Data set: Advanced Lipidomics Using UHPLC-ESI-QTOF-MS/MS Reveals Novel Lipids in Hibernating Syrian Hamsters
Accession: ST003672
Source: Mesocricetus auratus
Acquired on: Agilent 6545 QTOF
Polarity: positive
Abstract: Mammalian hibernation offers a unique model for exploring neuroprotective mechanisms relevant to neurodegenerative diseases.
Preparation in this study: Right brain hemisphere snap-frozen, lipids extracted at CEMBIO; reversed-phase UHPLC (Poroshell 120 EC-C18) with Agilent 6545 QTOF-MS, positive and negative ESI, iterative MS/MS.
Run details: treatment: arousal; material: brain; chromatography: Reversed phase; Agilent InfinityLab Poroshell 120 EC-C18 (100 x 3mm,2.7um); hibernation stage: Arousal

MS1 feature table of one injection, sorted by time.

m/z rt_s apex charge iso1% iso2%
393.296 265 2.6e3 1 35 -
407.314 265 8.9e2 - - -
259.190 265 8.0e2 - - -
336.311 265 7.6e2 - - -
358.368 266 1.2e3 - - -
178.126 266 1.1e3 - - -
948.719 266 8.0e2 - - -
904.692 267 8.6e2 1 52 -
129.054 267 8.0e2 - - -
440.383 267 6.4e2 - - -
379.282 267 5.5e2 - - -
392.356 269 6.3e2 - - -
378.332 269 5.9e2 - - -
542.424 269 5.0e2 - - -
101.060 270 1.0e3 - - -
860.667 270 9.6e2 1 48 -
573.411 270 5.6e2 - - -
151.121 270 5.2e2 - - -
172.115 271 1.2e3 - - -
202.962 271 7.4e2 - - -
242.977 271 7.1e2 - - -
477.311 271 5.0e2 - - -
416.372 273 5.7e2 - - -
816.640 274 9.3e2 1 46 -
401.353 274 6.4e2 - - -
160.133 274 5.4e2 - - -
190.942 275 2.7e3 - - -
272.944 275 5.0e2 - - -
603.452 276 1.7e3 1 44 -
824.518 276 1.2e3 - - -
531.371 276 9.4e2 1 40 -
545.399 276 7.3e2 1 54 -
772.613 277 9.2e2 1 46 -
567.380 277 5.6e2 - - -
264.964 277 5.4e2 - - -
252.159 278 6.4e2 - - -
334.223 278 5.2e2 - - -
372.344 278 5.1e2 - - -
246.928 279 5.6e2 - - -
547.366 279 5.3e2 - - -
728.587 280 1.0e3 1 41 -
273.946 280 4.9e2 - - -
825.521 281 7.4e2 1 37 -
629.468 281 5.7e2 - - -
683.236 282 2.2e3 1 59 47
338.255 282 6.1e2 - - -
441.404 282 5.5e2 - - -
684.562 283 1.0e3 - - -
934.639 284 2.1e3 1 57 -
975.666 284 1.4e3 1 62 -
185.014 284 5.6e2 - - -
227.024 285 5.5e2 - - -
370.432 286 1.2e3 - - -
685.564 286 6.1e2 - - -
640.536 287 1.1e3 1 53 -
484.411 287 5.1e2 - - -
427.378 287 5.1e2 - - -
158.998 288 5.2e2 - - -
657.236 288 5.0e2 - - -
240.154 288 5.0e2 - - -
612.162 289 6.3e2 - - -
160.973 289 5.3e2 - - -
421.327 290 6.5e2 - - -
132.139 290 5.5e2 - - -
1252.599 290 5.0e2 2 104 -
596.509 291 1.2e3 - - -
1243.089 291 6.0e2 - - -
1254.576 291 5.6e2 - - -
1265.565 291 5.1e2 - - -
478.372 292 1.3e3 1 35 -
1231.593 292 6.5e2 2 108 -
298.346 293 1.2e3 - - -
178.132 293 6.7e2 - - -
1211.090 293 5.7e2 - - -
228.984 294 8.1e2 - - -
420.319 295 1.6e3 - - -
320.294 295 6.3e2 - - -
597.514 295 5.5e2 - - -
381.340 295 5.5e2 - - -
440.359 296 5.0e2 - - -
552.483 297 1.4e3 1 46 -
399.349 297 1.2e3 - - -
849.505 297 8.4e2 - - -
940.970 297 5.6e2 - - -
180.126 298 5.0e2 - - -
1097.037 299 1.5e3 2 140 -
1140.998 299 1.4e3 2 91 -
396.395 299 8.7e2 - - -
1151.991 299 5.9e2 2 86 -
1537.838 299 5.6e2 - - -
509.420 299 5.2e2 - - -
477.368 300 4.0e3 - - -
1086.046 300 2.7e3 2 115 -
1108.028 300 2.5e3 2 89 -
1119.020 300 1.7e3 2 121 -
1130.010 300 1.6e3 2 102 -
529.422 300 7.1e2 - - -
386.382 300 5.7e2 - - -
488.394 301 1.3e3 - - -
178.122 301 9.2e2 - - -
